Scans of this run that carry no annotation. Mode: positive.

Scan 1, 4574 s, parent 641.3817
97.1022/100 542.0289/96 435.5201/91
509.9013/86 582.0209/86 207.2603/85
118.0927/84 412.0331/78 552.2291/76
381.7406/75 378.2991/70

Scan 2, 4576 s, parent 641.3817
623.6736/100 195.0119/71 624.5723/64
267.3327/34 585.4016/23 340.0269/15
311.2185/9 512.5844/9 497.9068/7
215.1366/7 424.3622/7 581.6315/6
607.6792/6 571.5624/5 249.2552/5
187.1853/5 523.3884/5 433.2490/5
279.2124/5 536.2565/5 456.2709/5
633.6403/5 403.3216/5 473.0335/5
227.1426/5 361.1254/4 485.3815/4
386.7172/4

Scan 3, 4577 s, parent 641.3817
624.4754/100 623.6091/86 195.0177/63
267.2464/40 622.7136/34 584.5043/23
582.3365/20 340.0224/19 581.3056/17
599.5846/14 546.9561/13 607.2138/12
434.3656/12 389.0736/12 583.3566/11
575.8552/10 543.7427/9 408.3415/9
556.7326/8 592.5121/8 382.4130/8
284.2771/8 347.4193/7 174.9533/7
195.7802/7 439.3867/7 609.5418/7
186.1108/7

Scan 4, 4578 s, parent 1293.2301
1041.7015/100 1042.9041/65 1276.3673/55
1112.2070/30 1083.0305/30 1083.9602/29
1236.4342/29 1039.3289/28 1266.2667/27
1081.9288/25 1139.2133/21 1264.1544/18
789.6025/15 791.2424/15 677.8054/14
1098.9500/13 859.0682/13 1126.1400/13
1057.9677/13 1124.1206/12 829.7675/11
1012.5985/10 593.7800/9 719.5530/8
871.8019/8

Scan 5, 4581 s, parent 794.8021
423.4476/100 451.4561/99 409.4032/94
381.3585/83 353.3306/61 437.5074/53
395.4072/48 465.4914/32 367.3516/27
325.3543/26 493.5969/23 535.6505/21
521.6025/19 653.6421/11 523.5908/11
339.3326/10 297.2979/8 777.7930/7
549.6123/6 776.8254/5 551.4465/4
299.3427/4 563.6293/3 736.8623/3
509.4934/2 478.9537/2 614.6000/2

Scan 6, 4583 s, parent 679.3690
661.4954/100 662.4683/78 507.5570/13
650.8243/13 607.5728/13 387.3049/11
447.3639/10 623.9551/10 281.1585/10
339.4101/10 658.7552/9 427.3971/9
511.5558/8 365.2611/8 491.3444/8
619.5888/7 461.3368/7 560.5936/7
497.3638/6 666.1835/6 313.1328/6
285.2720/6 396.3143/5 618.5089/5
649.5440/5 423.3303/5 353.2996/5
399.3517/5

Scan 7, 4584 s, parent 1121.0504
679.7102/100 707.7654/83 735.7659/81
479.6617/80 847.9812/79 819.8052/69
507.6134/60 833.7959/54 763.5857/53
451.4748/46 861.8035/41 889.8267/36
651.6073/34 395.4089/31 749.6864/28
931.9509/28 875.8854/28 805.8000/25
367.3404/24 791.8857/24 917.7913/23
311.3192/23 693.6987/22 945.9858/22
623.6598/21 339.3853/18 721.7421/18
521.6191/18

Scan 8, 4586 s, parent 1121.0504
451.5269/100 876.0120/88 847.9049/85
679.6378/84 707.6388/84 819.8925/78
735.7189/70 861.9716/66 833.9829/63
805.7949/58 791.8318/55 777.7529/51
507.5793/51 918.0559/45 904.0623/45
763.8105/43 721.7130/42 749.8188/42
693.7208/38 651.7518/38 381.4378/31
932.0662/28 395.4732/26 946.0442/25
1103.1990/25 890.0521/24 437.4876/24
535.6570/21

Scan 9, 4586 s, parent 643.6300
449.9054/100 144.1764/96 448.8899/92
145.0040/91 150.1985/91 527.5547/91

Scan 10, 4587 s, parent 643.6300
625.6179/100 626.4124/52 627.3208/20
585.3757/19 363.4146/17 587.4977/14
609.6548/14 559.5276/14 583.0657/12
588.3915/10 195.1450/10 320.3916/10
269.3008/9 503.4304/9 634.1754/8
531.6719/7 539.5814/7 476.3336/7
419.4904/7 593.7924/7 341.2778/7
275.2636/7 612.8326/6 365.4391/6
584.4924/6 344.2562/6 527.8610/6
208.9829/6

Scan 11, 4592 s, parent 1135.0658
861.8534/100 833.7938/97 889.8424/42
749.7151/32 423.4590/26 693.6796/23
763.6442/19 721.6071/18 777.7051/15
875.7938/14 479.4477/14 848.0068/13
931.9697/13 451.4071/12 917.9325/11
665.5292/11 507.5952/10 735.7799/10
791.8293/9 903.8463/8 819.8063/8
381.4206/7 805.8661/7 465.5045/7
395.4068/6 409.4235/6 353.3463/6
679.6812/6

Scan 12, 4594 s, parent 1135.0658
861.8606/100 833.8872/72 749.6843/34
889.9651/32 479.5248/19 693.7433/15
805.8586/14 819.8875/14 507.5783/13
777.7754/12 721.7457/11 876.0677/9
917.9122/8 665.6831/8 367.3217/7
931.9623/7 679.6780/7 904.0085/7
847.9000/6 763.7209/5 311.3265/5
269.1162/5 437.4604/5 946.0465/5
381.4649/4 735.7803/4 339.3380/4
707.7578/4

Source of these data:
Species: Mus musculus
MS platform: LTQ Orbitrap Velos
Preparation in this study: Lipid extraction from about 2x10^5 dendritic cells; LC-MS in positive ion mode on an LTQ Orbitrap Velos.
Time: 12 h
Treatment: mock inoculum
Material: dendritic cells
Method: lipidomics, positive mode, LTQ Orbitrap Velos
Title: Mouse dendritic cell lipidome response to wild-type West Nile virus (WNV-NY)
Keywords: omics, proteomics, West Nile virus
